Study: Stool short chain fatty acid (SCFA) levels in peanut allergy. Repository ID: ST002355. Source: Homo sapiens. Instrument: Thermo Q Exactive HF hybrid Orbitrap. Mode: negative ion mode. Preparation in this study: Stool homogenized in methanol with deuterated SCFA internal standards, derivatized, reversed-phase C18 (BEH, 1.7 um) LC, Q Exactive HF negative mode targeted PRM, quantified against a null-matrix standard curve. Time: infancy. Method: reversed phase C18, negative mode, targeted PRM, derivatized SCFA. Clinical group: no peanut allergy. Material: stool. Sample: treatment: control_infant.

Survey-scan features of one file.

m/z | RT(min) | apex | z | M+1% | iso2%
268.920 | 4.38 | 1.1e4 | - | - | -
202.960 | 4.38 | 1.0e4 | - | - | -
284.906 | 4.38 | 9.9e3 | - | - | -
207.878 | 4.38 | 9.2e3 | - | - | -
237.896 | 4.39 | 1.1e4 | - | - | -
379.921 | 4.39 | 1.0e4 | - | - | -
266.994 | 4.39 | 9.8e3 | - | - | -
286.969 | 4.39 | 1.5e4 | - | - | -
418.845 | 4.39 | 8.2e3 | - | - | -
224.912 | 4.40 | 2.0e4 | - | - | -
294.985 | 4.40 | 1.7e4 | - | - | -
226.900 | 4.40 | 1.3e4 | - | - | -
460.856 | 4.40 | 1.1e4 | - | - | -
329.838 | 4.40 | 9.9e3 | - | - | -
300.919 | 4.40 | 9.7e3 | - | - | -
204.966 | 4.40 | 8.2e3 | - | - | -
174.001 | 4.40 | 1.1e4 | - | - | -
306.877 | 4.40 | 9.6e3 | - | - | -
226.069 | 4.40 | 8.7e3 | - | - | -
159.964 | 4.41 | 1.6e4 | - | - | -
320.890 | 4.41 | 1.1e4 | - | - | -
236.912 | 4.41 | 9.0e3 | - | - | -
218.970 | 4.41 | 8.3e3 | - | - | -
242.874 | 4.41 | 7.9e3 | - | - | -
496.231 | 4.41 | 2.9e4 | - | - | -
244.888 | 4.41 | 2.1e4 | - | - | -
256.895 | 4.41 | 2.0e4 | - | - | -
249.934 | 4.41 | 2.0e4 | - | - | -
174.914 | 4.41 | 1.6e4 | - | - | -
235.862 | 4.41 | 1.4e4 | - | - | -
433.836 | 4.41 | 1.1e4 | - | - | -
464.868 | 4.41 | 8.5e3 | - | - | -
171.831 | 4.41 | 8.3e3 | - | - | -
245.102 | 4.41 | 7.8e3 | - | - | -
355.855 | 4.42 | 1.3e4 | - | - | -
214.883 | 4.42 | 1.0e4 | - | - | -
283.929 | 4.42 | 8.1e3 | - | - | -
273.884 | 4.42 | 8.0e3 | - | - | -
316.887 | 4.42 | 2.1e4 | - | - | -
341.089 | 4.42 | 1.2e4 | - | - | -
367.906 | 4.42 | 1.1e4 | - | - | -
187.060 | 4.42 | 9.2e3 | - | - | -
269.049 | 4.42 | 8.8e3 | - | - | -
287.916 | 4.42 | 8.2e3 | - | - | -
187.933 | 4.43 | 2.2e4 | - | - | -
187.013 | 4.43 | 1.6e4 | - | - | -
175.060 | 4.43 | 1.0e4 | - | - | -
201.801 | 4.43 | 7.6e3 | - | - | -
178.878 | 4.43 | 8.9e3 | - | - | -
308.911 | 4.43 | 7.5e3 | - | - | -
168.835 | 4.44 | 1.0e4 | - | - | -
317.922 | 4.44 | 8.2e3 | - | - | -
226.900 | 4.44 | 1.2e4 | - | - | -
237.955 | 4.44 | 9.6e3 | - | - | -
180.929 | 4.45 | 1.3e4 | - | - | -
210.949 | 4.45 | 1.3e4 | - | - | -
184.889 | 4.45 | 1.0e4 | - | - | -
187.910 | 4.45 | 9.5e3 | - | - | -
211.914 | 4.45 | 9.1e3 | - | - | -
373.100 | 4.45 | 1.4e4 | - | - | -
193.931 | 4.45 | 8.9e3 | - | - | -
216.870 | 4.45 | 8.6e3 | - | - | -
171.019 | 4.45 | 8.1e3 | - | - | -
329.838 | 4.45 | 8.1e3 | - | - | -
424.097 | 4.46 | 1.6e4 | - | - | -
378.091 | 4.46 | 1.5e4 | - | - | -
162.907 | 4.46 | 1.2e4 | - | - | -
464.878 | 4.46 | 1.1e4 | - | - | -
430.860 | 4.46 | 8.9e3 | - | - | -
356.110 | 4.46 | 1.1e4 | - | - | -
266.872 | 4.46 | 9.5e3 | - | - | -
222.919 | 4.46 | 8.8e3 | - | - | -
237.924 | 4.46 | 8.5e3 | - | - | -
346.081 | 4.47 | 2.4e4 | - | - | -
198.884 | 4.47 | 1.4e4 | - | - | -
226.898 | 4.47 | 1.0e4 | - | - | -
333.877 | 4.47 | 9.7e3 | - | - | -
236.912 | 4.47 | 8.0e3 | - | - | -
222.885 | 4.47 | 2.3e4 | - | - | -
178.878 | 4.47 | 9.5e3 | - | - | -
247.890 | 4.47 | 9.3e3 | - | - | -
284.906 | 4.47 | 1.2e4 | - | - | -
184.896 | 4.47 | 9.5e3 | - | - | -
310.887 | 4.47 | 9.3e3 | - | - | -
239.896 | 4.48 | 1.5e4 | - | - | -
250.915 | 4.48 | 9.4e3 | - | - | -
367.906 | 4.48 | 9.3e3 | - | - | -
224.999 | 4.48 | 3.0e4 | - | - | -
237.897 | 4.48 | 1.3e4 | - | - | -
258.892 | 4.48 | 9.2e3 | - | - | -
166.960 | 4.48 | 7.7e3 | - | - | -
405.876 | 4.49 | 1.0e4 | - | - | -
159.084 | 4.49 | 9.5e3 | - | - | -
216.869 | 4.49 | 8.8e3 | - | - | -
240.924 | 4.49 | 1.1e4 | - | - | -
198.078 | 4.49 | 9.6e3 | - | - | -
191.930 | 4.49 | 7.6e3 | - | - | -
180.929 | 4.50 | 1.3e4 | - | - | -
161.893 | 4.50 | 1.0e4 | - | - | -
365.848 | 4.50 | 9.7e3 | - | - | -
281.854 | 4.50 | 9.5e3 | - | - | -
288.914 | 4.50 | 9.2e3 | - | - | -
387.875 | 4.50 | 8.0e3 | - | - | -
423.842 | 4.50 | 1.2e4 | - | - | -
210.983 | 4.50 | 9.7e3 | - | - | -
319.983 | 4.50 | 9.6e3 | - | - | -
388.873 | 4.51 | 8.0e3 | - | - | -
222.919 | 4.51 | 7.3e3 | - | - | -
226.899 | 4.51 | 1.3e4 | - | - | -
214.144 | 4.51 | 1.0e4 | - | - | -
373.905 | 4.51 | 9.8e3 | - | - | -
289.023 | 4.51 | 9.8e3 | - | - | -
251.863 | 4.51 | 8.5e3 | - | - | -
168.948 | 4.51 | 8.0e3 | - | - | -
226.069 | 4.51 | 8.0e3 | - | - | -
159.101 | 4.52 | 1.1e4 | - | - | -
375.843 | 4.52 | 1.1e4 | - | - | -
204.966 | 4.52 | 8.4e3 | - | - | -
174.933 | 4.52 | 8.2e3 | - | - | -
259.013 | 4.52 | 1.2e4 | - | - | -
253.860 | 4.52 | 1.0e4 | - | - | -
319.888 | 4.52 | 9.7e3 | - | - | -
470.885 | 4.52 | 9.1e3 | - | - | -
185.006 | 4.53 | 1.4e4 | - | - | -
268.920 | 4.53 | 1.3e4 | - | - | -
220.923 | 4.53 | 1.1e4 | - | - | -
342.947 | 4.53 | 1.1e4 | - | - | -
312.884 | 4.53 | 1.0e4 | - | - | -
219.930 | 4.53 | 9.1e3 | - | - | -
237.062 | 4.53 | 8.0e3 | - | - | -
246.923 | 4.53 | 1.1e4 | - | - | -
333.915 | 4.53 | 8.1e3 | - | - | -
239.128 | 4.53 | 7.3e3 | - | - | -
266.872 | 4.53 | 6.7e3 | - | - | -
360.857 | 4.54 | 1.1e4 | - | - | -
364.877 | 4.54 | 1.0e4 | - | - | -
289.890 | 4.54 | 8.0e3 | - | - | -
236.912 | 4.54 | 6.8e3 | - | - | -
272.889 | 4.54 | 2.1e4 | - | - | -
186.911 | 4.54 | 1.1e4 | - | - | -
247.890 | 4.54 | 9.6e3 | - | - | -
166.960 | 4.54 | 7.8e3 | - | - | -
226.899 | 4.55 | 9.5e3 | - | - | -
162.907 | 4.55 | 9.2e3 | - | - | -
340.877 | 4.55 | 8.1e3 | - | - | -
187.888 | 4.55 | 1.3e4 | - | - | -
257.048 | 4.55 | 9.0e3 | - | - | -
207.877 | 4.55 | 8.4e3 | - | - | -
393.849 | 4.55 | 7.7e3 | - | - | -
152.882 | 4.55 | 7.1e3 | - | - | -
159.084 | 4.55 | 1.0e4 | - | - | -
379.921 | 4.55 | 9.8e3 | - | - | -
400.909 | 4.55 | 8.7e3 | - | - | -
168.946 | 4.55 | 8.6e3 | - | - | -
160.914 | 4.56 | 2.2e4 | - | - | -
367.906 | 4.56 | 9.0e3 | - | - | -
191.931 | 4.56 | 9.1e3 | - | - | -
254.905 | 4.56 | 8.8e3 | - | - | -
327.859 | 4.56 | 7.7e3 | - | - | -
348.859 | 4.56 | 6.8e3 | - | - | -
193.926 | 4.56 | 6.7e3 | - | - | -
283.946 | 4.57 | 8.5e3 | - | - | -
266.994 | 4.57 | 8.3e3 | - | - | -
173.936 | 4.57 | 6.8e3 | - | - | -
310.887 | 4.57 | 6.6e3 | - | - | -
164.034 | 4.58 | 6.9e3 | - | - | -
293.061 | 4.59 | 1.4e4 | - | - | -
208.982 | 4.59 | 9.5e3 | - | - | -
242.874 | 4.59 | 8.7e3 | - | - | -
312.875 | 4.59 | 7.9e3 | - | - | -
322.152 | 4.59 | 1.8e4 | - | - | -
198.885 | 4.59 | 1.1e4 | - | - | -
319.889 | 4.59 | 7.8e3 | - | - | -
172.829 | 4.59 | 7.0e3 | - | - | -
312.935 | 4.59 | 7.0e3 | - | - | -
470.251 | 4.60 | 2.0e4 | - | - | -
306.877 | 4.60 | 9.6e3 | - | - | -
387.875 | 4.60 | 7.9e3 | - | - | -
371.849 | 4.60 | 7.0e3 | - | - | -
216.898 | 4.61 | 2.2e4 | - | - | -
177.905 | 4.61 | 1.2e4 | - | - | -
231.087 | 4.61 | 8.6e3 | - | - | -
287.916 | 4.61 | 7.7e3 | - | - | -
284.906 | 4.61 | 7.2e3 | - | - | -
239.934 | 4.61 | 7.1e3 | - | - | -
322.079 | 4.62 | 1.0e4 | - | - | -
417.925 | 4.62 | 9.5e3 | - | - | -
204.966 | 4.62 | 9.5e3 | - | - | -
386.862 | 4.62 | 9.3e3 | - | - | -
189.076 | 4.62 | 7.2e3 | - | - | -
185.027 | 4.62 | 1.3e4 | - | - | -
352.162 | 4.63 | 1.7e4 | - | - | -
171.019 | 4.63 | 1.1e4 | - | - | -
373.905 | 4.63 | 6.9e3 | - | - | -
332.916 | 4.64 | 1.0e4 | - | - | -
192.889 | 4.64 | 8.6e3 | - | - | -
193.931 | 4.64 | 8.1e3 | - | - | -
151.039 | 4.64 | 7.7e3 | - | - | -
327.066 | 4.65 | 1.8e4 | - | - | -
200.940 | 4.65 | 1.2e4 | - | - | -
173.936 | 4.65 | 9.0e3 | - | - | -
258.892 | 4.65 | 8.4e3 | - | - | -
237.924 | 4.65 | 6.9e3 | - | - | -
199.058 | 4.65 | 2.7e4 | - | - | -
168.947 | 4.65 | 8.7e3 | - | - | -
150.885 | 4.65 | 6.4e3 | - | - | -
355.893 | 4.66 | 9.7e3 | - | - | -
470.885 | 4.66 | 9.1e3 | - | - | -
172.829 | 4.66 | 7.9e3 | - | - | -
213.887 | 4.66 | 7.7e3 | - | - | -
226.900 | 4.66 | 9.1e3 | - | - | -
342.094 | 4.67 | 1.8e4 | - | - | -
174.914 | 4.67 | 1.8e4 | - | - | -
235.861 | 4.67 | 1.4e4 | - | - | -
181.931 | 4.67 | 9.6e3 | - | - | -
388.873 | 4.67 | 8.5e3 | - | - | -
187.910 | 4.68 | 9.0e3 | - | - | -
254.905 | 4.68 | 8.5e3 | - | - | -
333.018 | 4.68 | 7.9e3 | - | - | -
174.933 | 4.68 | 7.1e3 | - | - | -
222.919 | 4.68 | 1.0e4 | - | - | -
152.882 | 4.68 | 9.5e3 | - | - | -
226.899 | 4.68 | 9.4e3 | - | - | -
333.877 | 4.68 | 9.2e3 | - | - | -
393.849 | 4.68 | 8.4e3 | - | - | -
391.896 | 4.68 | 7.5e3 | - | - | -
315.877 | 4.68 | 7.5e3 | - | - | -
236.912 | 4.69 | 8.8e3 | - | - | -
259.909 | 4.69 | 9.4e3 | - | - | -
266.994 | 4.69 | 7.0e3 | - | - | -
208.982 | 4.70 | 8.0e3 | - | - | -
173.044 | 4.70 | 6.7e3 | - | - | -
178.814 | 4.70 | 1.7e4 | - | - | -
373.905 | 4.70 | 8.6e3 | - | - | -
184.895 | 4.71 | 8.0e3 | - | - | -
322.079 | 4.71 | 1.0e4 | - | - | -
320.871 | 4.71 | 8.8e3 | - | - | -
271.907 | 4.71 | 8.0e3 | - | - | -
371.849 | 4.71 | 7.9e3 | - | - | -
227.092 | 4.71 | 6.5e3 | - | - | -
254.097 | 4.72 | 2.3e4 | - | - | -
181.153 | 4.72 | 1.2e4 | - | - | -
198.885 | 4.72 | 1.0e4 | - | - | -
226.899 | 4.72 | 8.8e3 | - | - | -
204.966 | 4.72 | 8.1e3 | - | - | -
242.874 | 4.72 | 7.6e3 | - | - | -
245.102 | 4.72 | 9.0e3 | - | - | -
231.871 | 4.72 | 8.5e3 | - | - | -
386.862 | 4.72 | 8.1e3 | - | - | -
333.915 | 4.72 | 7.7e3 | - | - | -
284.906 | 4.72 | 7.4e3 | - | - | -
273.923 | 4.73 | 1.1e4 | - | - | -
342.947 | 4.73 | 9.1e3 | - | - | -
320.890 | 4.73 | 6.9e3 | - | - | -
295.086 | 4.74 | 2.2e4 | - | - | -
168.919 | 4.74 | 1.0e4 | - | - | -
174.996 | 4.74 | 1.8e4 | - | - | -
235.990 | 4.74 | 1.3e4 | - | - | -
314.074 | 4.74 | 1.1e4 | - | - | -
165.893 | 4.74 | 8.7e3 | - | - | -
387.875 | 4.74 | 7.9e3 | - | - | -
187.941 | 4.74 | 7.8e3 | - | - | -
289.890 | 4.74 | 7.7e3 | - | - | -
231.853 | 4.74 | 7.6e3 | - | - | -
255.950 | 4.74 | 7.3e3 | - | - | -
317.922 | 4.74 | 7.0e3 | - | - | -
159.981 | 4.74 | 6.8e3 | - | - | -
247.884 | 4.74 | 6.6e3 | - | - | -
171.019 | 4.75 | 8.2e3 | - | - | -
207.984 | 4.75 | 7.2e3 | - | - | -
187.060 | 4.75 | 1.1e4 | - | - | -
164.894 | 4.75 | 8.5e3 | - | - | -
332.916 | 4.75 | 8.3e3 | - | - | -
254.905 | 4.75 | 7.7e3 | - | - | -
199.002 | 4.76 | 1.1e4 | - | - | -
427.146 | 4.76 | 9.7e3 | - | - | -
375.843 | 4.76 | 9.5e3 | - | - | -
166.960 | 4.76 | 8.5e3 | - | - | -
183.914 | 4.76 | 7.3e3 | - | - | -
178.878 | 4.76 | 7.2e3 | - | - | -
282.880 | 4.76 | 8.6e3 | - | - | -
246.923 | 4.76 | 8.0e3 | - | - | -
237.955 | 4.76 | 7.8e3 | - | - | -
377.844 | 4.76 | 6.6e3 | - | - | -
180.929 | 4.77 | 1.4e4 | - | - | -
267.923 | 4.77 | 1.0e4 | - | - | -
391.896 | 4.77 | 9.4e3 | - | - | -
209.012 | 4.77 | 7.3e3 | - | - | -
384.862 | 4.77 | 7.1e3 | - | - | -
200.009 | 4.77 | 7.0e3 | - | - | -
464.868 | 4.77 | 8.4e3 | - | - | -
191.931 | 4.78 | 8.7e3 | - | - | -
152.924 | 4.78 | 8.0e3 | - | - | -
204.966 | 4.78 | 7.6e3 | - | - | -
207.877 | 4.78 | 7.5e3 | - | - | -
174.914 | 4.78 | 1.9e4 | - | - | -
319.889 | 4.78 | 8.5e3 | - | - | -
198.922 | 4.78 | 8.5e3 | - | - | -
284.906 | 4.78 | 7.7e3 | - | - | -
208.836 | 4.78 | 6.7e3 | - | - | -
445.854 | 4.78 | 6.3e3 | - | - | -
235.861 | 4.79 | 1.2e4 | - | - | -
266.994 | 4.79 | 8.7e3 | - | - | -
189.029 | 4.79 | 7.3e3 | - | - | -
231.087 | 4.79 | 6.9e3 | - | - | -
221.842 | 4.79 | 8.7e3 | - | - | -
165.893 | 4.79 | 7.6e3 | - | - | -
392.846 | 4.79 | 7.4e3 | - | - | -
234.157 | 4.80 | 9.9e3 | - | - | -
158.892 | 4.80 | 9.0e3 | - | - | -
173.044 | 4.80 | 7.4e3 | - | - | -
312.935 | 4.80 | 7.2e3 | - | - | -
159.981 | 4.80 | 7.1e3 | - | - | -
298.104 | 4.80 | 2.0e4 | - | - | -
155.873 | 4.80 | 1.2e4 | - | - | -
226.900 | 4.80 | 1.0e4 | - | - | -
250.915 | 4.80 | 8.8e3 | - | - | -
218.970 | 4.80 | 8.7e3 | - | - | -
217.107 | 4.80 | 8.5e3 | - | - | -
196.884 | 4.80 | 8.4e3 | - | - | -
327.859 | 4.80 | 7.2e3 | - | - | -
236.912 | 4.80 | 6.9e3 | - | - | -
231.871 | 4.80 | 6.9e3 | - | - | -
400.909 | 4.81 | 6.7e3 | - | - | -
171.019 | 4.81 | 7.8e3 | - | - | -
292.900 | 4.81 | 6.7e3 | - | - | -
384.874 | 4.82 | 1.2e4 | - | - | -
198.885 | 4.82 | 1.1e4 | - | - | -
242.874 | 4.82 | 8.7e3 | - | - | -
462.878 | 4.82 | 8.1e3 | - | - | -
326.099 | 4.82 | 8.0e3 | - | - | -
247.890 | 4.82 | 7.8e3 | - | - | -
214.032 | 4.82 | 6.5e3 | - | - | -
287.063 | 4.82 | 1.4e4 | - | - | -
237.955 | 4.82 | 1.0e4 | - | - | -
152.924 | 4.82 | 6.7e3 | - | - | -
150.946 | 4.83 | 1.7e4 | - | - | -
152.882 | 4.83 | 7.3e3 | - | - | -
245.102 | 4.83 | 7.2e3 | - | - | -
225.070 | 4.83 | 1.0e4 | - | - | -
222.919 | 4.83 | 9.1e3 | - | - | -
312.875 | 4.83 | 8.1e3 | - | - | -
215.067 | 4.83 | 6.7e3 | - | - | -
340.877 | 4.84 | 7.5e3 | - | - | -
243.087 | 4.84 | 6.6e3 | - | - | -
308.911 | 4.84 | 7.5e3 | - | - | -
173.936 | 4.84 | 6.8e3 | - | - | -
165.893 | 4.85 | 9.6e3 | - | - | -
204.966 | 4.85 | 9.3e3 | - | - | -
179.841 | 4.85 | 7.7e3 | - | - | -
258.892 | 4.85 | 7.2e3 | - | - | -
208.916 | 4.85 | 7.0e3 | - | - | -
246.923 | 4.85 | 9.2e3 | - | - | -
281.854 | 4.85 | 7.2e3 | - | - | -
257.103 | 4.85 | 6.9e3 | - | - | -
417.925 | 4.86 | 1.0e4 | - | - | -
161.893 | 4.86 | 7.8e3 | - | - | -
168.835 | 4.86 | 1.0e4 | - | - | -
254.905 | 4.86 | 9.2e3 | - | - | -
286.912 | 4.86 | 7.4e3 | - | - | -
207.984 | 4.86 | 6.7e3 | - | - | -
178.878 | 4.86 | 6.5e3 | - | - | -
213.022 | 4.87 | 2.5e4 | - | - | -
174.933 | 4.87 | 6.5e3 | - | - | -
180.929 | 4.87 | 1.3e4 | - | - | -
217.107 | 4.87 | 9.8e3 | - | - | -
164.894 | 4.87 | 9.3e3 | - | - | -
405.876 | 4.87 | 8.1e3 | - | - | -
226.897 | 4.87 | 6.3e3 | - | - | -
398.886 | 4.88 | 1.1e4 | - | - | -
187.888 | 4.88 | 9.9e3 | - | - | -
168.947 | 4.88 | 7.9e3 | - | - | -
151.039 | 4.88 | 7.2e3 | - | - | -
298.901 | 4.88 | 6.5e3 | - | - | -
284.916 | 4.88 | 1.0e4 | - | - | -
314.924 | 4.88 | 8.6e3 | - | - | -
239.934 | 4.88 | 8.4e3 | - | - | -
269.906 | 4.88 | 7.6e3 | - | - | -
208.916 | 4.88 | 7.6e3 | - | - | -
172.829 | 4.88 | 7.5e3 | - | - | -
187.941 | 4.88 | 7.3e3 | - | - | -
237.897 | 4.89 | 1.1e4 | - | - | -
259.909 | 4.89 | 7.1e3 | - | - | -
269.049 | 4.89 | 1.3e4 | - | - | -
159.101 | 4.89 | 8.0e3 | - | - | -
320.890 | 4.89 | 6.4e3 | - | - | -
226.900 | 4.90 | 9.7e3 | - | - | -
201.905 | 4.90 | 8.1e3 | - | - | -
317.921 | 4.90 | 8.4e3 | - | - | -
168.947 | 4.90 | 7.9e3 | - | - | -
243.917 | 4.90 | 6.4e3 | - | - | -
231.853 | 4.91 | 8.1e3 | - | - | -
420.859 | 4.91 | 7.4e3 | - | - | -
221.842 | 4.91 | 7.3e3 | - | - | -
166.960 | 4.91 | 6.4e3 | - | - | -
308.911 | 4.91 | 9.3e3 | - | - | -
281.089 | 4.91 | 8.3e3 | - | - | -
224.902 | 4.91 | 8.0e3 | - | - | -
183.913 | 4.91 | 7.5e3 | - | - | -
485.152 | 4.91 | 6.8e3 | - | - | -
